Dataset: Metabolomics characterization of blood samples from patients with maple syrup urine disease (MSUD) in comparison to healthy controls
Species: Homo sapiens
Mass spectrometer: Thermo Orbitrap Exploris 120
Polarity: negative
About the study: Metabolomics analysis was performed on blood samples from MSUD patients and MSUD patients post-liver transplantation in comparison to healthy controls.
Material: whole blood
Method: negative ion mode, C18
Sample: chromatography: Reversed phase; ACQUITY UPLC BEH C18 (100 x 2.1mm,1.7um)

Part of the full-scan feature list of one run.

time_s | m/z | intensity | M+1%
201 | 102.9557 | 1.5e6 | -
201 | 144.9225 | 5.3e5 | -
202 | 374.1565 | 8.7e5 | 21
202 | 112.9848 | 2.8e6 | -
202 | 371.9682 | 3.9e5 | -
202 | 320.9711 | 3.5e5 | -
202 | 203.0043 | 3.3e5 | -
203 | 92.9269 | 2.2e6 | -
203 | 288.1564 | 5.3e5 | -
203 | 80.9738 | 1.9e6 | -
204 | 167.8332 | 4.7e5 | -
204 | 102.9557 | 1.5e6 | -
204 | 366.1301 | 4.4e5 | -
204 | 192.9754 | 3.1e5 | -
204 | 316.1511 | 5.9e5 | 23
205 | 271.1663 | 8.4e5 | -
205 | 80.9738 | 1.9e6 | -
206 | 229.1554 | 7.3e5 | 14
206 | 213.8888 | 3.9e5 | -
206 | 360.1773 | 3.8e5 | -
206 | 108.9009 | 3.4e5 | -
206 | 297.0661 | 3.1e5 | -
207 | 235.9257 | 3.2e5 | -
207 | 102.9558 | 1.6e6 | -
207 | 388.1722 | 1.2e6 | 18
207 | 165.8365 | 1.5e6 | -
207 | 92.9269 | 2.1e6 | -
207 | 108.9009 | 3.9e5 | -
207 | 190.9278 | 3.4e5 | -
208 | 410.1558 | 3.7e5 | 31
209 | 89.0389 | 4.3e5 | -
209 | 80.9738 | 2.0e6 | -
210 | 414.1989 | 2.9e5 | -
211 | 401.2036 | 5.3e5 | -
211 | 259.1298 | 4.7e5 | 18
211 | 96.9590 | 2.7e6 | -
211 | 174.9554 | 1.1e6 | -
211 | 350.1355 | 3.7e5 | -
211 | 108.9009 | 4.4e5 | -
211 | 129.0547 | 1.6e6 | 9
211 | 784.1492 | 1.2e6 | 32
211 | 159.9812 | 2.8e5 | -
212 | 102.9558 | 1.8e6 | -
212 | 207.9307 | 4.6e5 | -
212 | 220.0645 | 2.0e6 | 14
213 | 92.9269 | 2.6e6 | -
213 | 284.1614 | 3.4e5 | -
213 | 213.0222 | 4.1e5 | -
213 | 96.9590 | 2.7e6 | -
214 | 313.0993 | 9.6e5 | 14
214 | 342.1667 | 5.3e5 | -
214 | 473.2243 | 2.9e5 | -
214 | 277.1226 | 1.2e6 | 12
215 | 380.1458 | 3.1e5 | -
215 | 102.9557 | 1.8e6 | -
215 | 110.9250 | 1.1e6 | -
215 | 202.0538 | 3.4e5 | -
216 | 96.9590 | 2.5e6 | -
216 | 92.9269 | 2.4e6 | -
216 | 80.9738 | 2.1e6 | -
216 | 431.2140 | 3.2e5 | 22
216 | 221.8421 | 2.9e5 | -
217 | 110.8979 | 3.2e5 | -
217 | 234.0769 | 2.9e5 | -
217 | 197.7560 | 2.9e5 | -
218 | 80.9738 | 2.4e6 | -
218 | 255.8220 | 2.7e6 | -
218 | 618.2078 | 1.3e6 | 27
219 | 92.9269 | 2.6e6 | -
219 | 219.8450 | 4.7e5 | -
219 | 96.9685 | 1.5e6 | -
219 | 108.9009 | 5.5e5 | -
219 | 197.9018 | 4.1e5 | -
219 | 102.9557 | 1.8e6 | -
219 | 178.0503 | 3.2e5 | -
219 | 293.1143 | 2.9e5 | -
220 | 96.9590 | 2.4e6 | -
220 | 252.0876 | 1.2e6 | 10
220 | 260.1040 | 4.7e5 | -
220 | 166.9235 | 3.0e5 | -
221 | 92.9269 | 3.0e6 | -
221 | 401.2035 | 4.4e5 | -
221 | 390.2162 | 3.1e5 | -
221 | 102.9558 | 2.0e6 | -
221 | 170.0815 | 3.8e5 | -
222 | 356.1825 | 5.5e5 | 24
222 | 92.9269 | 2.7e6 | -
222 | 89.0085 | 3.0e5 | -
222 | 96.9590 | 2.4e6 | -
223 | 111.0190 | 1.5e6 | -
223 | 80.9738 | 2.3e6 | -
223 | 164.8386 | 4.2e5 | -
223 | 393.1777 | 2.9e5 | -
223 | 128.8915 | 1.9e6 | -
224 | 108.9009 | 6.2e5 | -
225 | 110.9250 | 1.3e6 | -
225 | 96.9590 | 2.3e6 | -
225 | 128.8912 | 2.2e6 | -
226 | 92.9269 | 2.9e6 | -
226 | 102.9558 | 2.1e6 | -
226 | 810.8213 | 4.8e5 | 86
226 | 89.0389 | 3.7e5 | -
226 | 80.9738 | 2.4e6 | -
226 | 197.8590 | 3.2e5 | -
227 | 745.3367 | 1.2e6 | 39
228 | 96.9590 | 2.5e6 | -
228 | 164.9265 | 8.7e5 | -
228 | 80.9738 | 2.5e6 | -
228 | 300.0987 | 4.1e5 | -
228 | 342.1667 | 3.0e5 | -
228 | 318.1092 | 1.8e6 | 19
228 | 104.9528 | 7.9e5 | -
229 | 92.9269 | 2.8e6 | -
229 | 197.7562 | 3.4e5 | -
229 | 588.2146 | 3.5e5 | 44
229 | 215.8680 | 1.9e6 | -
229 | 181.8380 | 3.4e5 | -
229 | 110.9250 | 1.4e6 | -
229 | 225.8969 | 3.9e5 | -
230 | 90.9870 | 6.6e5 | -
230 | 91.0059 | 3.3e5 | -
230 | 388.2005 | 4.2e5 | -
230 | 110.9250 | 1.4e6 | -
231 | 89.0390 | 3.4e5 | -
231 | 197.8589 | 3.3e5 | -
231 | 102.9557 | 2.1e6 | -
232 | 128.8912 | 2.7e6 | -
232 | 188.0922 | 1.1e6 | 13
232 | 484.2405 | 6.5e5 | 23
232 | 92.9269 | 3.2e6 | -
233 | 92.9269 | 2.9e6 | -
233 | 96.9590 | 2.4e6 | -
233 | 131.0704 | 8.7e5 | -
233 | 91.0183 | 7.1e5 | -
233 | 344.1824 | 5.8e5 | 21
233 | 89.0389 | 3.7e5 | -
234 | 530.2458 | 2.4e6 | 28
234 | 108.9009 | 6.4e5 | -
234 | 112.9848 | 3.2e6 | -
235 | 444.2458 | 5.2e5 | -
235 | 197.7566 | 3.3e5 | -
236 | 96.9590 | 2.2e6 | -
236 | 102.9557 | 2.1e6 | -
236 | 110.9250 | 1.7e6 | -
236 | 358.1981 | 8.2e5 | 16
236 | 273.1278 | 2.8e6 | 11
236 | 92.9269 | 3.3e6 | -
236 | 82.9708 | 1.2e6 | -
236 | 89.0394 | 3.2e5 | -
236 | 80.9738 | 2.7e6 | -
236 | 102.9557 | 2.0e6 | -
237 | 159.0654 | 2.2e6 | 9
237 | 96.9590 | 2.2e6 | -
237 | 189.8700 | 5.8e5 | -
237 | 659.2522 | 7.1e5 | 36
238 | 92.9269 | 3.1e6 | -
238 | 135.0303 | 1.5e6 | -
238 | 187.8729 | 7.4e5 | -
238 | 243.1712 | 6.5e5 | -
238 | 743.4049 | 6.4e5 | 29
238 | 223.8483 | 7.1e5 | -
238 | 250.0250 | 4.7e5 | -
238 | 74.0236 | 4.5e5 | -
238 | 306.0468 | 3.9e5 | -
239 | 259.1298 | 8.0e5 | 15
239 | 228.0429 | 6.0e5 | -
239 | 344.1823 | 5.9e5 | 16
239 | 164.8386 | 4.4e5 | -
239 | 285.9893 | 5.3e5 | -
239 | 296.0179 | 5.2e5 | 29
239 | 287.9863 | 4.1e5 | -
240 | 225.8454 | 3.2e5 | -
240 | 217.8651 | 1.4e6 | -
240 | 91.0184 | 8.1e5 | -
240 | 197.8584 | 3.5e5 | -
241 | 286.1771 | 2.8e5 | -
241 | 130.9827 | 1.5e6 | -
242 | 108.9009 | 6.6e5 | -
243 | 394.1613 | 3.2e6 | 20
243 | 96.9590 | 2.1e6 | -
243 | 90.9861 | 7.1e5 | -
243 | 241.1190 | 5.3e5 | -
243 | 92.9269 | 3.4e6 | -
244 | 110.9249 | 1.7e6 | -
244 | 159.9812 | 3.4e5 | -
244 | 92.9269 | 3.5e6 | -
244 | 108.9009 | 6.6e5 | -
244 | 104.9588 | 4.4e5 | -
245 | 120.9538 | 1.6e6 | -
245 | 344.1822 | 2.6e6 | 19
245 | 90.9872 | 6.8e5 | -
245 | 187.0969 | 3.0e5 | -
245 | 130.9826 | 1.4e6 | -
245 | 259.1297 | 9.7e5 | 21
245 | 91.0189 | 7.5e5 | -
246 | 134.8936 | 1.9e6 | -
246 | 130.9826 | 1.4e6 | -
247 | 401.2398 | 2.3e6 | 20
247 | 338.2447 | 1.0e6 | 20
247 | 91.0188 | 7.5e5 | -
248 | 130.0863 | 1.9e6 | -
248 | 197.7562 | 3.2e5 | -
248 | 163.8965 | 7.0e5 | -
249 | 111.0189 | 1.6e6 | -
249 | 209.8333 | 3.0e6 | -
249 | 96.9590 | 2.6e6 | -
249 | 320.1613 | 3.2e5 | -
249 | 243.1711 | 4.0e5 | -
250 | 128.8911 | 3.7e6 | -
250 | 102.9557 | 2.3e6 | -
250 | 110.9250 | 1.9e6 | -
250 | 89.0077 | 3.5e5 | -
250 | 92.9269 | 3.7e6 | -
250 | 197.8609 | 3.3e5 | -
250 | 89.0395 | 3.2e5 | -
250 | 165.8937 | 2.8e5 | -
251 | 130.9826 | 1.5e6 | -
251 | 221.8513 | 7.2e5 | -
251 | 96.9590 | 2.3e6 | -
251 | 333.0912 | 3.9e5 | -
251 | 80.9738 | 2.9e6 | -
252 | 289.1015 | 8.8e5 | 19
253 | 197.8575 | 3.5e5 | -
253 | 89.0387 | 3.3e5 | -
253 | 130.9826 | 1.4e6 | -
254 | 96.9590 | 1.8e6 | -
254 | 197.7571 | 3.4e5 | -
254 | 110.9250 | 2.1e6 | -
254 | 89.0396 | 3.0e5 | -
254 | 241.1191 | 1.5e6 | -
255 | 644.2614 | 4.1e5 | -
255 | 108.9009 | 8.5e5 | -
255 | 989.3602 | 4.1e5 | 77
256 | 293.1142 | 1.4e6 | 17
256 | 127.8692 | 3.2e5 | -
256 | 80.9738 | 3.2e6 | -
257 | 130.0863 | 1.9e6 | -
257 | 267.0734 | 1.3e6 | -
257 | 197.7555 | 3.7e5 | -
257 | 1034.4931 | 2.9e5 | 148
258 | 80.9738 | 3.1e6 | -
258 | 330.1667 | 3.5e5 | -
259 | 102.9876 | 4.0e5 | -
259 | 660.3094 | 3.5e5 | 63
260 | 111.0189 | 1.6e6 | -
260 | 164.8385 | 4.6e5 | -
260 | 751.3129 | 4.5e5 | 91
260 | 195.7596 | 3.0e5 | -
261 | 226.9656 | 1.0e6 | -
261 | 139.0061 | 3.4e5 | -
261 | 601.2829 | 2.9e5 | -
261 | 80.9738 | 3.2e6 | -
261 | 134.8937 | 2.3e6 | -
261 | 120.9538 | 1.6e6 | -
261 | 501.2843 | 3.0e5 | -
262 | 92.9271 | 3.7e6 | -
262 | 80.9738 | 3.1e6 | -
263 | 112.9846 | 3.4e6 | 4
264 | 96.9590 | 2.0e6 | -
264 | 217.1076 | 5.0e5 | -
264 | 112.9846 | 3.6e6 | -
264 | 110.9250 | 2.2e6 | -
265 | 203.1283 | 4.6e5 | -
265 | 538.2872 | 3.5e5 | -
265 | 94.9240 | 2.9e6 | -
265 | 131.0704 | 6.5e5 | -
266 | 378.1664 | 4.4e5 | -
266 | 120.9538 | 1.6e6 | -
267 | 177.8440 | 9.4e5 | -
267 | 159.9812 | 4.2e5 | -
268 | 112.9846 | 3.7e6 | -
268 | 96.9590 | 1.9e6 | -
268 | 164.8386 | 5.0e5 | -
268 | 120.9538 | 1.8e6 | -
268 | 110.9249 | 2.4e6 | -
268 | 114.9876 | 5.4e5 | -
269 | 89.0389 | 3.2e5 | -
270 | 372.2135 | 8.6e5 | 15
270 | 156.8946 | 4.5e5 | -
271 | 197.0973 | 5.2e5 | -
271 | 197.8589 | 3.4e5 | -
271 | 89.0391 | 3.1e5 | -
271 | 80.9738 | 3.5e6 | -
271 | 144.8688 | 2.8e5 | -
271 | 275.1037 | 4.6e5 | 25
271 | 197.7561 | 3.4e5 | -
272 | 201.1126 | 4.0e5 | -
272 | 89.0078 | 3.3e5 | -
272 | 110.9250 | 2.5e6 | -
272 | 111.0189 | 1.4e6 | -
272 | 227.0379 | 6.8e5 | -
273 | 139.0061 | 3.7e5 | -
273 | 130.9826 | 1.6e6 | -
273 | 82.9708 | 1.5e6 | -
273 | 93.0068 | 6.6e5 | -
273 | 102.9557 | 2.4e6 | -
273 | 90.9872 | 7.7e5 | -
274 | 96.9590 | 1.7e6 | -
274 | 104.9528 | 8.9e5 | -
274 | 186.1129 | 1.6e6 | 11
275 | 110.9250 | 2.5e6 | -
275 | 300.1927 | 3.3e5 | -
276 | 110.9249 | 2.7e6 | -
276 | 287.1432 | 6.1e5 | 25
277 | 358.1981 | 6.3e5 | -
277 | 89.0084 | 3.0e5 | -
278 | 277.1556 | 4.6e5 | -
278 | 209.0449 | 4.6e5 | -
279 | 514.3234 | 3.2e6 | 27
279 | 451.3281 | 8.1e5 | 29
279 | 112.9845 | 3.7e6 | 4
279 | 122.8931 | 8.2e5 | -
279 | 96.9590 | 1.7e6 | -
279 | 110.9250 | 2.5e6 | -
279 | 91.0062 | 3.7e5 | -
279 | 89.0386 | 3.3e5 | -
280 | 112.9846 | 3.7e6 | -
280 | 165.0549 | 2.6e6 | 13
280 | 91.0180 | 8.0e5 | -
280 | 171.1019 | 5.1e5 | -
280 | 184.0972 | 4.1e5 | -
281 | 110.9250 | 2.7e6 | -
281 | 111.0189 | 1.7e6 | -
281 | 259.8161 | 9.8e5 | -
281 | 211.1131 | 1.4e6 | 11
281 | 215.0920 | 3.4e5 | -
281 | 570.7985 | 1.0e6 | 71
282 | 112.9846 | 3.4e6 | -
282 | 967.8832 | 4.5e5 | 108
283 | 110.9250 | 2.8e6 | -
283 | 257.8190 | 2.7e6 | -
283 | 108.9009 | 1.1e6 | -
283 | 150.9531 | 2.8e5 | -
283 | 94.9240 | 3.4e6 | -
283 | 116.0707 | 7.7e5 | -
284 | 206.9721 | 3.9e5 | -
284 | 137.9440 | 4.6e5 | -
284 | 372.2134 | 3.2e5 | -
284 | 968.8858 | 3.9e5 | -
284 | 358.1980 | 2.2e6 | 18
286 | 94.9240 | 3.1e6 | -
286 | 159.9812 | 4.1e5 | -
286 | 110.9250 | 2.9e6 | -
287 | 94.9240 | 3.4e6 | -
287 | 731.3459 | 3.0e5 | -
287 | 80.9737 | 3.8e6 | -
288 | 110.9249 | 2.9e6 | -
288 | 96.9590 | 1.9e6 | -
289 | 818.3241 | 5.2e5 | 35
289 | 134.8937 | 2.7e6 | -
289 | 178.9771 | 1.3e6 | -
289 | 108.9009 | 1.1e6 | -
289 | 195.8623 | 3.1e5 | -
290 | 110.9250 | 3.0e6 | -
290 | 184.0972 | 1.1e6 | 11
290 | 208.8364 | 2.9e5 | -
291 | 91.0059 | 2.9e5 | -
291 | 745.2936 | 2.9e5 | 59
292 | 203.8438 | 6.8e5 | -
292 | 296.0310 | 3.1e5 | -
292 | 112.9846 | 3.6e6 | -
294 | 500.2720 | 4.2e5 | -
294 | 173.0812 | 2.2e6 | -
294 | 231.0277 | 3.6e5 | -
294 | 218.0818 | 8.1e5 | -
295 | 204.0660 | 4.5e5 | -
295 | 197.8604 | 3.1e5 | -
296 | 102.9557 | 2.7e6 | -
296 | 91.0009 | 6.6e5 | -
296 | 91.0182 | 8.2e5 | -
297 | 110.9250 | 3.1e6 | -
297 | 358.1981 | 1.0e6 | 20
297 | 139.0061 | 4.1e5 | -
297 | 464.1700 | 3.1e5 | -
298 | 197.8575 | 3.5e5 | -
298 | 159.9812 | 3.4e5 | -
300 | 110.9250 | 3.1e6 | -
300 | 112.9846 | 3.6e6 | -
300 | 693.7724 | 5.6e5 | 78
300 | 167.8361 | 4.8e5 | -
301 | 80.9738 | 3.9e6 | -
301 | 179.8411 | 9.1e5 | -
301 | 720.3552 | 3.3e5 | -
301 | 130.0863 | 2.1e6 | -
302 | 120.9538 | 2.0e6 | -
302 | 600.3888 | 4.0e5 | -
302 | 112.9846 | 3.7e6 | -
303 | 163.8458 | 4.5e5 | -
303 | 110.9250 | 3.3e6 | -
303 | 464.2063 | 6.0e5 | -
303 | 159.9812 | 3.0e5 | -
304 | 112.9846 | 3.3e6 | -
304 | 130.9827 | 1.7e6 | -
304 | 195.7586 | 2.8e5 | -
304 | 90.9868 | 8.9e5 | -
304 | 392.1823 | 5.3e5 | -
304 | 311.9744 | 4.1e5 | -
305 | 94.9240 | 3.8e6 | -
306 | 102.9557 | 2.7e6 | -
306 | 120.9538 | 1.9e6 | -
